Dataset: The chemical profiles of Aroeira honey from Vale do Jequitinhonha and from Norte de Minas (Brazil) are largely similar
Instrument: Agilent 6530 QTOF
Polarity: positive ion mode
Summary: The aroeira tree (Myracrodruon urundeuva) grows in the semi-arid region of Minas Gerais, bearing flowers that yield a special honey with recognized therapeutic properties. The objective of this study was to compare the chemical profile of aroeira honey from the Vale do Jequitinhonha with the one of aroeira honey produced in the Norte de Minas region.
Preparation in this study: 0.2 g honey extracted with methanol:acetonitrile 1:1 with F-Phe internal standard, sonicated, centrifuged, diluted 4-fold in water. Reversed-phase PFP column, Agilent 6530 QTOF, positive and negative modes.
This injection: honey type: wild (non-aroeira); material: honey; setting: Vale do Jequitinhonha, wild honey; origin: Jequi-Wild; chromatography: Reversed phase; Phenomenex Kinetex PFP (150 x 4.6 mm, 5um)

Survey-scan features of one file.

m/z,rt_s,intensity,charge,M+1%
158.996,431,9.5e2,-,-
315.158,431,1.6e3,-,-
121.029,432,2.8e3,-,-
234.148,432,1.2e3,-,-
140.986,432,1.1e3,-,-
233.140,432,9.2e2,-,-
223.061,432,1.3e3,-,-
161.060,433,1.5e3,-,-
123.100,433,1.4e3,-,-
140.955,433,1.3e3,-,-
110.072,433,1.1e3,-,-
108.079,433,1.0e3,-,-
113.964,434,2.5e3,-,-
187.153,434,9.8e2,-,-
121.100,434,9.2e2,-,-
205.052,434,1.9e3,-,-
448.182,435,1.7e3,-,-
393.297,435,1.4e3,1,39
254.138,435,1.2e3,-,-
155.034,435,1.1e3,-,-
120.907,435,1.1e3,-,-
341.082,435,1.1e3,-,-
254.104,435,1.0e3,-,-
135.045,435,9.6e2,-,-
145.049,435,8.7e2,-,-
325.033,435,1.4e3,-,-
194.117,436,1.3e3,-,-
177.054,436,1.1e3,-,-
251.055,436,1.6e3,-,-
163.038,436,8.9e2,-,-
124.965,436,8.8e2,-,-
267.143,437,1.3e3,-,-
351.077,437,9.8e2,-,-
170.998,437,9.1e2,-,-
180.089,437,3.1e3,1,14
167.034,437,1.2e3,-,-
126.948,437,1.0e3,-,-
271.115,437,9.9e2,-,-
261.043,437,9.4e2,-,-
281.060,437,9.0e2,-,-
398.145,438,2.3e3,-,-
412.160,438,1.8e3,-,-
382.146,438,1.8e3,-,-
441.803,438,1.4e3,1,44
170.995,438,1.1e3,-,-
109.102,438,9.9e2,-,-
126.091,438,9.7e2,-,-
154.087,438,3.2e3,-,-
200.092,438,2.3e3,-,-
156.137,438,1.2e3,-,-
400.176,438,1.0e3,-,-
158.154,438,9.4e2,-,-
162.112,438,9.2e2,-,-
156.140,439,1.2e3,-,-
208.134,439,3.1e3,-,-
111.060,439,2.1e3,-,-
174.991,439,1.0e3,-,-
222.077,439,8.8e2,-,-
101.039,440,2.6e3,-,-
110.071,440,1.5e3,-,-
137.063,440,1.4e3,-,-
353.121,440,1.3e3,-,-
104.009,440,1.1e3,-,-
144.103,440,1.0e3,-,-
170.082,440,1.0e3,-,-
109.045,440,3.0e3,-,-
123.116,440,1.9e3,-,-
123.058,440,1.8e3,-,-
222.024,440,1.5e3,-,-
103.054,440,1.3e3,-,-
389.178,440,1.2e3,-,-
267.142,440,1.1e3,-,-
122.968,441,1.1e3,-,-
141.002,441,1.1e3,-,-
255.268,441,1.0e3,-,-
117.058,441,1.4e3,-,-
329.171,442,1.3e3,-,-
128.144,443,3.3e3,-,-
126.967,443,1.2e3,-,-
187.152,443,9.3e2,-,-
310.131,443,1.1e3,-,-
389.182,444,9.0e2,-,-
236.093,444,1.2e3,-,-
244.942,445,1.9e3,-,-
428.179,445,1.2e3,-,-
362.123,445,1.1e3,-,-
234.152,445,1.1e3,-,-
470.163,445,9.6e2,-,-
255.270,445,1.0e3,-,-
185.111,446,1.7e3,-,-
127.073,446,1.3e3,-,-
105.071,446,1.1e3,-,-
219.047,446,1.0e3,-,-
310.125,446,9.9e2,-,-
112.956,446,1.6e3,-,-
201.069,446,1.2e3,-,-
448.176,446,1.0e3,-,-
204.104,446,9.4e2,-,-
228.130,447,9.2e2,-,-
258.171,447,2.3e3,-,-
227.127,447,2.3e3,-,-
154.050,448,1.5e3,-,-
110.069,448,9.6e2,-,-
176.109,448,1.5e3,-,-
116.930,448,1.2e3,-,-
234.147,448,1.0e3,-,-
216.980,449,1.3e3,-,-
391.207,449,1.3e3,-,-
351.080,449,9.8e2,-,-
288.123,449,9.3e2,-,-
176.107,449,1.9e3,-,-
140.959,449,1.4e3,-,-
329.175,449,1.3e3,-,-
315.157,450,1.4e3,-,-
130.086,450,1.2e3,-,-
116.071,450,1.1e3,-,-
194.119,451,1.5e3,-,-
216.126,451,1.1e3,-,-
133.928,451,1.8e3,-,-
146.061,451,1.5e3,-,-
126.949,451,1.2e3,-,-
167.034,452,1.0e3,-,-
102.945,452,9.2e2,-,-
122.969,453,1.3e3,-,-
141.001,453,1.2e3,-,-
353.122,454,1.2e3,-,-
433.147,454,9.2e2,-,-
149.056,454,1.8e3,-,-
128.071,454,1.0e3,-,-
182.082,455,2.9e3,-,-
362.121,455,1.4e3,-,-
124.992,456,9.2e2,-,-
301.188,456,1.4e3,-,-
313.123,456,9.8e2,-,-
297.241,457,1.6e3,-,-
243.942,457,1.0e3,-,-
150.111,457,9.5e2,-,-
234.148,457,1.4e3,-,-
151.027,458,1.4e3,-,-
351.079,458,1.1e3,-,-
137.964,458,1.1e3,-,-
219.049,458,9.2e2,-,-
136.063,458,2.5e3,-,-
300.182,458,2.0e3,-,-
114.950,458,1.1e3,-,-
245.078,458,1.0e3,-,-
298.098,459,1.2e3,-,-
441.299,459,9.0e2,-,-
170.999,459,1.3e3,-,-
291.134,460,2.9e3,-,-
362.208,460,1.5e3,-,-
201.123,460,9.2e2,-,-
143.065,460,9.0e2,-,-
301.185,461,1.4e3,-,-
207.032,461,1.1e3,-,-
377.084,461,1.5e3,-,-
286.105,461,1.3e3,-,-
216.122,461,1.0e3,-,-
185.109,461,1.0e3,-,-
153.139,462,3.0e3,-,-
105.035,462,1.4e3,-,-
223.063,462,8.9e2,-,-
320.114,462,1.9e3,-,-
123.116,462,1.2e3,-,-
262.135,463,1.7e3,-,-
120.954,463,1.6e3,-,-
166.996,463,1.1e3,-,-
302.102,463,9.0e2,-,-
153.055,463,1.3e3,-,-
120.907,463,1.1e3,-,-
141.003,463,1.1e3,-,-
108.082,463,1.0e3,-,-
334.125,463,9.7e2,-,-
175.920,464,1.5e3,-,-
116.931,464,1.5e3,-,-
313.122,464,1.1e3,-,-
255.268,464,9.4e2,-,-
150.114,464,9.0e2,-,-
151.032,464,8.7e2,-,-
269.112,464,2.4e3,-,-
304.119,464,1.1e3,-,-
162.055,464,1.0e3,-,-
279.160,465,1.4e3,-,-
167.036,465,9.7e2,-,-
484.255,465,2.1e3,1,29
170.996,465,1.3e3,-,-
174.991,466,1.1e3,-,-
290.161,466,1.0e3,-,-
265.024,466,1.7e3,-,-
138.964,466,1.5e3,-,-
154.975,466,1.1e3,-,-
161.061,467,1.4e3,-,-
130.028,467,8.8e2,-,-
193.929,467,9.0e2,-,-
367.151,468,2.0e3,-,-
309.057,468,1.5e3,-,-
306.135,468,1.5e3,-,-
123.099,468,1.3e3,-,-
393.219,468,1.1e3,-,-
204.057,468,9.6e2,-,-
